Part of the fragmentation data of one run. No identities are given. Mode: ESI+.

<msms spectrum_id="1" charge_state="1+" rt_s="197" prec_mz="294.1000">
<mz_array>160.103 161.077 132.088 248.113 133.102 247.131</mz_array>
<intensity_array>100 62 19 9 8 6</intensity_array>
</msms>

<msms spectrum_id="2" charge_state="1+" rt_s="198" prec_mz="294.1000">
<mz_array>160.062 161.028 132.063 133.068 248.092 247.097</mz_array>
<intensity_array>100 59 17 8 8 7</intensity_array>
</msms>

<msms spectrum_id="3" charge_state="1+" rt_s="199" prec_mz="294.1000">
<mz_array>160.064 161.076 132.070 248.134 133.097 247.137</mz_array>
<intensity_array>100 69 17 11 9 6</intensity_array>
</msms>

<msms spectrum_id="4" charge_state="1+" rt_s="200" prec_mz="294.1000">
<mz_array>160.097 161.078 132.083 248.146 133.110 247.121</mz_array>
<intensity_array>100 66 18 10 9 8</intensity_array>
</msms>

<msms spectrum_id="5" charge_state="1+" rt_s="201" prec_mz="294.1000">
<mz_array>160.063 161.049 132.124 248.237 133.088 247.150</mz_array>
<intensity_array>100 66 18 11 9 6</intensity_array>
</msms>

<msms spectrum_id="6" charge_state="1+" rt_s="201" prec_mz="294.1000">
<mz_array>160.077 161.047 132.056 248.097 133.050 247.133</mz_array>
<intensity_array>100 68 17 10 9 6</intensity_array>
</msms>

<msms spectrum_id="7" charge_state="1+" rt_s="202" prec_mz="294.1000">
<mz_array>160.062 161.057 132.112 248.106 133.078 247.130</mz_array>
<intensity_array>100 81 20 12 11 6</intensity_array>
</msms>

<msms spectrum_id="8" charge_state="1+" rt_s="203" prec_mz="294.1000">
<mz_array>160.104 161.069 132.094 248.177 133.104 247.174</mz_array>
<intensity_array>100 78 18 11 10 6</intensity_array>
</msms>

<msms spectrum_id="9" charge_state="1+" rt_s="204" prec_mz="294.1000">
<mz_array>160.076 161.042 132.110 248.126 133.152 247.146</mz_array>
<intensity_array>100 52 19 8 7 7</intensity_array>
</msms>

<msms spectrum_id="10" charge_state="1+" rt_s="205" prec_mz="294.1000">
<mz_array>160.059 161.063 132.103 248.138 133.088 247.149</mz_array>
<intensity_array>100 62 18 11 8 7</intensity_array>
</msms>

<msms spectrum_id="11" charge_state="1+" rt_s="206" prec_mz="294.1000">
<mz_array>160.055 161.052 132.106 247.150 248.104 133.097</mz_array>
<intensity_array>100 47 18 9 7 6</intensity_array>
</msms>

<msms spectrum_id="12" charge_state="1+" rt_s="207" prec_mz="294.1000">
<mz_array>160.049 161.053 132.070 248.131 133.058 247.126</mz_array>
<intensity_array>100 77 20 12 10 6</intensity_array>
</msms>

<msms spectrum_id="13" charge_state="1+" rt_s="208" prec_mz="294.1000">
<mz_array>160.083 161.058 132.105 248.142 133.081 247.130</mz_array>
<intensity_array>100 72 19 11 8 6</intensity_array>
</msms>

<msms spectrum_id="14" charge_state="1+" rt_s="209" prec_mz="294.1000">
<mz_array>160.090 161.036 132.065 248.129 133.063 247.110</mz_array>
<intensity_array>100 69 19 11 8 7</intensity_array>
</msms>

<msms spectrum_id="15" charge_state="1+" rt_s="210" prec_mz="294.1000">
<mz_array>160.048 161.049 132.093 248.113 133.094 247.079</mz_array>
<intensity_array>100 84 18 13 11 5</intensity_array>
</msms>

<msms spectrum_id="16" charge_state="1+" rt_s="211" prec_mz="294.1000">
<mz_array>160.059 161.069 132.077 248.141 247.154 133.078</mz_array>
<intensity_array>100 62 17 10 8 8</intensity_array>
</msms>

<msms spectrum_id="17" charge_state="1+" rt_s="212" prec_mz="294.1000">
<mz_array>160.092 161.087 132.118 248.156 133.132 247.136</mz_array>
<intensity_array>100 71 18 11 9 7</intensity_array>
</msms>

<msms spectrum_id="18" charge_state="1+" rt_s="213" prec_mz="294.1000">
<mz_array>160.079 161.075 132.111 133.109 248.138 247.172</mz_array>
<intensity_array>100 63 18 8 8 7</intensity_array>
</msms>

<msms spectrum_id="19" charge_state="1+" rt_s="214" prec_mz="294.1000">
<mz_array>160.086 161.068 132.099 248.132 133.127 247.169</mz_array>
<intensity_array>100 62 19 9 8 8</intensity_array>
</msms>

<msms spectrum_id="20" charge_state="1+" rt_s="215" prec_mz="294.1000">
<mz_array>160.067 161.047 132.061 248.128 133.066 247.125</mz_array>
<intensity_array>100 63 19 10 8 6</intensity_array>
</msms>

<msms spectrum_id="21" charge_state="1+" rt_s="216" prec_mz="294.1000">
<mz_array>160.040 161.054 132.066 248.125 133.075 247.125</mz_array>
<intensity_array>100 64 16 9 8 6</intensity_array>
</msms>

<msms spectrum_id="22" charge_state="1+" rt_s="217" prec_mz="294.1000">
<mz_array>160.070 161.052 132.096 248.127 247.147 133.092</mz_array>
<intensity_array>100 59 18 9 8 7</intensity_array>
</msms>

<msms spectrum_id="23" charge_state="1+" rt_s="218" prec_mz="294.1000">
<mz_array>160.136 161.103 132.121 248.171 247.166 133.127</mz_array>
<intensity_array>100 58 18 7 7 7</intensity_array>
</msms>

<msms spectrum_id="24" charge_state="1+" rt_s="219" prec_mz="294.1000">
<mz_array>160.117 161.079 132.138 248.178 247.180 133.102</mz_array>
<intensity_array>100 45 17 8 7 6</intensity_array>
</msms>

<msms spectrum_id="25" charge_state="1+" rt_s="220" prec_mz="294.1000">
<mz_array>160.071 161.075 132.107 248.171 133.121 247.152</mz_array>
<intensity_array>100 56 18 9 8 8</intensity_array>
</msms>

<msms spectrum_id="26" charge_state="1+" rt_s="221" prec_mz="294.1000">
<mz_array>160.069 161.050 132.086 248.134 133.094 247.156</mz_array>
<intensity_array>100 78 19 11 10 7</intensity_array>
</msms>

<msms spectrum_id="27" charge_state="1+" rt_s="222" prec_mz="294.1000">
<mz_array>160.117 161.090 132.122 248.182 133.129 247.178</mz_array>
<intensity_array>100 73 18 11 9 6</intensity_array>
</msms>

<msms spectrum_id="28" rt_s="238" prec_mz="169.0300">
<mz_array>141.001 152.010 151.053 126.149 123.111 125.047 127.064 137.008</mz_array>
<intensity_array>100 39 16 8 5 4 4 4</intensity_array>
</msms>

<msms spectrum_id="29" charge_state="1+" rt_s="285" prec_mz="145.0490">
<mz_array>127.027 99.057 73.010 85.050</mz_array>
<intensity_array>100 38 13 4</intensity_array>
</msms>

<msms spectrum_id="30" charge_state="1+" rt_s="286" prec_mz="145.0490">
<mz_array>127.045 99.069 73.051 85.060</mz_array>
<intensity_array>100 36 12 4</intensity_array>
</msms>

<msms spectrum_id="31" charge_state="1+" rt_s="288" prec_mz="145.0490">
<mz_array>127.041 99.074 73.041 85.046</mz_array>
<intensity_array>100 40 11 4</intensity_array>
</msms>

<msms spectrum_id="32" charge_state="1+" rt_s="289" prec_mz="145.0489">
<mz_array>127.070 99.084 73.049 85.085</mz_array>
<intensity_array>100 39 11 4</intensity_array>
</msms>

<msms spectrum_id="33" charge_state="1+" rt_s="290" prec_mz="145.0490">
<mz_array>127.071 99.080 73.047 85.059</mz_array>
<intensity_array>100 39 10 4</intensity_array>
</msms>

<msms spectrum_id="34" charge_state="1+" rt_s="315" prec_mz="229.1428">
<mz_array>211.174 147.087 129.102 142.095 193.130 111.098 83.116 141.155</mz_array>
<intensity_array>100 48 42 15 13 8 6 4</intensity_array>
</msms>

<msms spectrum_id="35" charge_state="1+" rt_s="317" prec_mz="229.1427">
<mz_array>211.137 147.087 129.103 142.098 193.106 111.060 70.073</mz_array>
<intensity_array>100 45 39 13 11 7 3</intensity_array>
</msms>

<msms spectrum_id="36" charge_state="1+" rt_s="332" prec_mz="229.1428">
<mz_array>211.171 147.106 129.103 142.121 193.150 111.130 83.110 141.119</mz_array>
<intensity_array>100 45 42 12 12 7 5 5</intensity_array>
</msms>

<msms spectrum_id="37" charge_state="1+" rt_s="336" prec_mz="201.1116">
<mz_array>129.065 183.085 111.079 147.082 101.100 165.163</mz_array>
<intensity_array>100 99 30 7 4 3</intensity_array>
</msms>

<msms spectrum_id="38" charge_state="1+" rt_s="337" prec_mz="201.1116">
<mz_array>183.074 129.040 111.078 147.070 101.098 169.009</mz_array>
<intensity_array>100 97 31 8 4 3</intensity_array>
</msms>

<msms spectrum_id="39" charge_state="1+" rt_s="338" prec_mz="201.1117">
<mz_array>183.095 129.105 111.118 147.079</mz_array>
<intensity_array>100 95 31 6</intensity_array>
</msms>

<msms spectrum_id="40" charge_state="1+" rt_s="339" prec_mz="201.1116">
<mz_array>183.093 129.071 111.098 147.072 101.141</mz_array>
<intensity_array>100 99 31 7 5</intensity_array>
</msms>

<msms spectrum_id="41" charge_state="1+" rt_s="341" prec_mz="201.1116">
<mz_array>129.099 183.116 111.133 147.102</mz_array>
<intensity_array>100 99 27 7</intensity_array>
</msms>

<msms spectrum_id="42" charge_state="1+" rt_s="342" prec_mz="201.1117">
<mz_array>183.082 129.053 111.062 147.034 101.085 168.993</mz_array>
<intensity_array>100 100 28 7 4 3</intensity_array>
</msms>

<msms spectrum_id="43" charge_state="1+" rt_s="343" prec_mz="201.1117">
<mz_array>183.121 129.064 111.095 147.141 101.098</mz_array>
<intensity_array>100 99 30 7 4</intensity_array>
</msms>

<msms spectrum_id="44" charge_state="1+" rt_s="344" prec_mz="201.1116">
<mz_array>183.098 129.085 111.106 147.049 101.110 165.172</mz_array>
<intensity_array>100 98 30 8 4 3</intensity_array>
</msms>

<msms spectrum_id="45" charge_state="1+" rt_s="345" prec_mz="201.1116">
<mz_array>129.069 183.104 111.075 147.120 101.137 165.162</mz_array>
<intensity_array>100 97 31 8 5 4</intensity_array>
</msms>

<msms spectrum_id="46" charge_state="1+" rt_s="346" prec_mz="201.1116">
<mz_array>129.089 183.121 111.111 147.097 101.102</mz_array>
<intensity_array>100 98 31 7 4</intensity_array>
</msms>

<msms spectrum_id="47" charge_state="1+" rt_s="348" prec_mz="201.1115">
<mz_array>129.089 183.073 111.117 147.039 168.990</mz_array>
<intensity_array>100 98 30 7 3</intensity_array>
</msms>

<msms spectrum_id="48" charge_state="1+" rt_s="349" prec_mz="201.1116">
<mz_array>129.052 183.116 111.062 147.068 101.097 169.117</mz_array>
<intensity_array>100 97 28 7 4 3</intensity_array>
</msms>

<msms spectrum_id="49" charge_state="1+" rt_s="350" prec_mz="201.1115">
<mz_array>129.088 183.134 111.097 147.088 101.087</mz_array>
<intensity_array>100 100 31 6 4</intensity_array>
</msms>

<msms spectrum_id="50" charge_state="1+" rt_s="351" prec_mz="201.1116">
<mz_array>183.079 129.021 111.084 147.031 101.059 168.964</mz_array>
<intensity_array>100 99 31 6 4 3</intensity_array>
</msms>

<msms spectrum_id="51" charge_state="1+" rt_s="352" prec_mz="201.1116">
<mz_array>183.113 129.086 111.100 147.124 101.117</mz_array>
<intensity_array>100 96 30 6 4</intensity_array>
</msms>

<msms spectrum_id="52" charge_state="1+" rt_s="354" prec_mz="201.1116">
<mz_array>129.117 183.097 111.078 147.076 169.041</mz_array>
<intensity_array>100 100 32 7 4</intensity_array>
</msms>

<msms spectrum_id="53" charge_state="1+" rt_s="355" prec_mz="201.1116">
<mz_array>183.101 129.054 111.066 147.060</mz_array>
<intensity_array>100 97 28 7</intensity_array>
</msms>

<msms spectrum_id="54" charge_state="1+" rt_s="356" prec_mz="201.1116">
<mz_array>129.094 183.125 111.095 147.093 101.096 169.019 155.083</mz_array>
<intensity_array>100 99 29 8 4 3 3</intensity_array>
</msms>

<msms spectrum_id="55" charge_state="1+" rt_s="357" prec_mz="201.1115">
<mz_array>129.053 183.073 111.082 147.026 101.088 169.032</mz_array>
<intensity_array>100 96 28 7 4 3</intensity_array>
</msms>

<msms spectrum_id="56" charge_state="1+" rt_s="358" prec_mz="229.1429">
<mz_array>211.142 147.092 129.103 193.135 142.093 111.078 141.120</mz_array>
<intensity_array>100 44 39 13 7 7 5</intensity_array>
</msms>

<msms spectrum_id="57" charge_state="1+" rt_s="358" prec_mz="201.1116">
<mz_array>183.122 129.093 111.097 147.067 168.994</mz_array>
<intensity_array>100 96 29 8 3</intensity_array>
</msms>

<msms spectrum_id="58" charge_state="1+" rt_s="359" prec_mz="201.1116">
<mz_array>183.119 129.073 111.078 147.084 101.095</mz_array>
<intensity_array>100 99 30 8 3</intensity_array>
</msms>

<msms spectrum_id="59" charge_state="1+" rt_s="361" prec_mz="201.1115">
<mz_array>183.079 129.069 111.063 147.018 101.079</mz_array>
<intensity_array>100 98 28 8 4</intensity_array>
</msms>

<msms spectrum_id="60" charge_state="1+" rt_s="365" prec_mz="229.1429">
<mz_array>211.158 147.071 129.102 193.190 111.111 142.141 141.104</mz_array>
<intensity_array>100 44 37 13 7 6 5</intensity_array>
</msms>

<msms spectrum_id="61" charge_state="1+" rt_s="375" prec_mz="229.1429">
<mz_array>211.128 147.088 129.104 193.139 111.113 142.113 141.123</mz_array>
<intensity_array>100 45 38 13 8 6 4</intensity_array>
</msms>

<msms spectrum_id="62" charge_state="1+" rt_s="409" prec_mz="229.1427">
<mz_array>211.132 147.079 129.103 193.134 111.068 141.119 101.120</mz_array>
<intensity_array>100 48 39 14 6 5 3</intensity_array>
</msms>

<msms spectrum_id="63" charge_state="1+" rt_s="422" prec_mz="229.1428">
<mz_array>211.146 147.026 129.101 193.079 111.050 141.113 83.075 101.125</mz_array>
<intensity_array>100 47 37 11 7 6 5 3</intensity_array>
</msms>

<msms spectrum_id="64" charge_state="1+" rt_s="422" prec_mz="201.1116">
<mz_array>129.101 183.091 111.085 147.055 101.102</mz_array>
<intensity_array>100 99 31 7 5</intensity_array>
</msms>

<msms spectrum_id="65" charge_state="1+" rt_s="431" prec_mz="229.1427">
<mz_array>211.122 147.063 129.100 193.127 111.127 141.116</mz_array>
<intensity_array>100 42 37 13 6 4</intensity_array>
</msms>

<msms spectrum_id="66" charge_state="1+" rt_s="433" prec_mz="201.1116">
<mz_array>183.105 129.101 111.118 147.090 101.132</mz_array>
<intensity_array>100 99 29 6 4</intensity_array>
</msms>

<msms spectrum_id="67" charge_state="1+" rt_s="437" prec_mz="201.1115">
<mz_array>183.102 129.077 111.105 147.079 155.121</mz_array>
<intensity_array>100 98 30 7 3</intensity_array>
</msms>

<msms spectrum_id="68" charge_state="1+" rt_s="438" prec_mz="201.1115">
<mz_array>129.116 183.131 111.133 147.055</mz_array>
<intensity_array>100 100 29 8</intensity_array>
</msms>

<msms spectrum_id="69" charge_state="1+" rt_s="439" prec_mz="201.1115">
<mz_array>183.145 129.117 111.107 147.047</mz_array>
<intensity_array>100 97 30 6</intensity_array>
</msms>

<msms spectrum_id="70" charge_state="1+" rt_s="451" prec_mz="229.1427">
<mz_array>211.135 147.067 129.104 193.146 111.066 83.100 141.126 142.183 101.124</mz_array>
<intensity_array>100 49 37 11 7 5 4 4 3</intensity_array>
</msms>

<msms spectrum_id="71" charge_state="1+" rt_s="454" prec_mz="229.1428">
<mz_array>211.163 147.117 129.102 193.142 111.125 83.096 141.176 142.104</mz_array>
<intensity_array>100 43 38 13 7 5 4 4</intensity_array>
</msms>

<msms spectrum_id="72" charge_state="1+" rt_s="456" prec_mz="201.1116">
<mz_array>183.130 129.102 111.093 147.108 155.026 169.073 101.088</mz_array>
<intensity_array>100 98 27 6 4 4 4</intensity_array>
</msms>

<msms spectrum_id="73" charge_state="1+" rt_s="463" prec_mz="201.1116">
<mz_array>183.112 129.101 111.113 147.095 155.038 169.037 101.116</mz_array>
<intensity_array>100 94 27 7 6 5 4</intensity_array>
</msms>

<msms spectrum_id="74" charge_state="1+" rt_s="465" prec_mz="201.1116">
<mz_array>183.088 129.075 111.086 147.072 155.046 169.033 101.114 165.147</mz_array>
<intensity_array>100 98 32 7 5 4 4 3</intensity_array>
</msms>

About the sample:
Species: Homo sapiens
Mass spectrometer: LTQ Orbitrap Velos (Thermo Scientific)
This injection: material: maternal plasma
Project: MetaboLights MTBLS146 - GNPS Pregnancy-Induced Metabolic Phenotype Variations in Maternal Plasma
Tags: Homo sapiens
